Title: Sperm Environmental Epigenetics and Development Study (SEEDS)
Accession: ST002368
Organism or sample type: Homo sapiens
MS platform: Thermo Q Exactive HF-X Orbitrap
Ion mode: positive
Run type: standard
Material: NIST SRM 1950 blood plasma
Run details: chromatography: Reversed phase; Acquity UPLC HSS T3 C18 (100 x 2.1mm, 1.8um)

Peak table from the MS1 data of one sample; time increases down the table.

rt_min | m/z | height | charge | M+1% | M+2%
14.70 | 295.2241 | 2.4e6 | 1 | 13 | -
14.70 | 255.2318 | 8.2e5 | - | - | -
14.70 | 149.1327 | 2.9e5 | - | - | -
14.70 | 130.0338 | 2.3e5 | - | - | -
14.73 | 369.3515 | 6.6e6 | 1 | 27 | 4
14.73 | 213.1849 | 1.4e6 | - | - | -
14.73 | 153.0579 | 7.0e5 | - | - | -
14.73 | 312.3624 | 4.1e5 | - | - | -
14.73 | 321.2036 | 3.8e5 | - | - | -
14.73 | 154.1228 | 2.6e5 | - | - | -
14.76 | 200.9741 | 4.1e5 | - | - | -
14.78 | 269.2086 | 4.0e6 | - | - | -
14.78 | 82.9450 | 7.1e5 | - | - | -
14.78 | 364.9628 | 2.8e5 | - | - | -
14.78 | 238.0789 | 2.7e5 | - | - | -
14.78 | 118.9903 | 2.5e5 | - | - | -
14.81 | 279.2320 | 1.3e6 | - | - | -
14.81 | 224.0634 | 2.5e5 | - | - | -
14.83 | 107.0493 | 3.0e6 | - | - | -
14.83 | 80.9480 | 2.2e6 | - | - | -
14.83 | 317.2088 | 1.5e6 | - | - | -
14.83 | 164.9908 | 5.8e5 | - | - | -
14.83 | 149.0599 | 5.4e5 | - | - | -
14.83 | 253.1801 | 3.0e5 | - | - | -
14.86 | 313.2351 | 2.5e6 | - | - | -
14.86 | 188.9824 | 1.2e6 | - | - | -
14.86 | 150.0085 | 9.5e5 | - | - | -
14.86 | 156.9988 | 3.5e5 | - | - | -
14.86 | 174.1279 | 2.6e5 | - | - | -
14.86 | 123.9784 | 2.6e5 | - | - | -
14.89 | 311.2944 | 3.5e6 | - | - | -
14.89 | 344.3159 | 1.7e6 | - | - | -
14.89 | 166.9808 | 4.7e5 | - | - | -
14.89 | 133.9602 | 2.5e5 | - | - | -
14.91 | 511.2834 | 7.7e5 | - | - | -
14.91 | 139.0698 | 6.6e5 | - | - | -
14.91 | 164.9804 | 5.1e5 | - | - | -
14.91 | 347.2193 | 3.7e5 | - | - | -
14.91 | 182.9508 | 3.2e5 | - | - | -
14.91 | 160.1334 | 2.0e5 | - | - | -
14.94 | 335.2192 | 8.4e6 | - | - | -
14.94 | 277.2164 | 3.2e6 | - | - | -
14.94 | 185.9851 | 8.5e5 | - | - | -
14.94 | 201.1098 | 4.1e5 | - | - | -
14.97 | 494.3245 | 5.5e6 | 1 | 28 | -
14.97 | 323.2192 | 1.6e6 | - | - | -
14.97 | 91.9565 | 3.3e5 | - | - | -
14.97 | 118.1252 | 3.1e5 | - | - | -
14.97 | 203.9934 | 2.4e5 | - | - | -
14.97 | 134.0379 | 2.3e5 | - | - | -
14.99 | 154.9558 | 5.2e6 | - | - | -
14.99 | 156.9563 | 3.1e6 | - | - | -
14.99 | 160.9488 | 5.9e5 | - | - | -
14.99 | 190.0141 | 4.5e5 | - | - | -
14.99 | 237.1097 | 3.1e5 | - | - | -
14.99 | 179.0680 | 2.7e5 | - | - | -
14.99 | 215.0527 | 2.6e5 | - | - | -
15.02 | 199.1693 | 6.3e6 | - | - | -
15.02 | 125.9804 | 4.7e5 | - | - | -
15.02 | 164.9907 | 4.6e5 | - | - | -
15.02 | 161.0296 | 4.4e5 | - | - | -
15.02 | 773.8810 | 3.3e5 | - | - | -
15.02 | 197.1161 | 2.7e5 | - | - | -
15.02 | 170.9846 | 2.6e5 | - | - | -
15.04 | 415.2820 | 4.5e6 | - | - | -
15.04 | 413.2510 | 3.2e6 | - | - | -
15.04 | 267.2291 | 4.3e5 | - | - | -
15.04 | 127.0755 | 3.2e5 | - | - | -
15.04 | 133.1013 | 3.0e5 | - | - | -
15.04 | 130.0338 | 2.5e5 | - | - | -
15.07 | 357.2787 | 7.5e6 | - | - | -
15.07 | 380.2560 | 3.5e6 | - | - | -
15.07 | 278.6391 | 3.4e6 | - | - | -
15.07 | 540.3067 | 1.9e6 | - | - | -
15.07 | 287.6254 | 1.8e6 | - | - | -
15.07 | 286.6252 | 1.4e6 | - | - | -
15.07 | 141.0900 | 3.6e5 | - | - | -
15.07 | 152.0708 | 2.5e5 | - | - | -
15.10 | 395.2769 | 3.2e6 | - | - | -
15.10 | 203.0042 | 8.0e5 | - | - | -
15.10 | 126.9722 | 4.4e5 | - | - | -
15.10 | 113.1075 | 3.8e5 | - | - | -
15.12 | 321.2399 | 5.8e6 | 1 | 16 | -
15.12 | 319.2243 | 5.5e6 | 1 | 19 | -
15.12 | 281.2477 | 1.4e6 | - | - | -
15.12 | 297.2424 | 1.3e6 | - | - | -
15.12 | 164.9806 | 4.7e5 | - | - | -
15.12 | 313.1621 | 3.6e5 | - | - | -
15.15 | 275.6255 | 9.6e6 | - | - | -
15.15 | 274.6253 | 8.6e6 | - | - | -
15.15 | 274.1268 | 2.2e6 | - | - | -
15.15 | 311.2191 | 1.6e6 | - | - | -
15.15 | 307.2605 | 4.0e5 | - | - | -
15.15 | 93.0700 | 3.8e5 | - | - | -
15.15 | 186.9911 | 3.7e5 | - | - | -
15.15 | 218.0417 | 3.7e5 | - | - | -
15.15 | 154.0840 | 3.4e5 | - | - | -
15.15 | 154.9648 | 3.0e5 | - | - | -
15.15 | 350.9876 | 2.8e5 | - | - | -
15.15 | 175.1483 | 2.3e5 | - | - | -
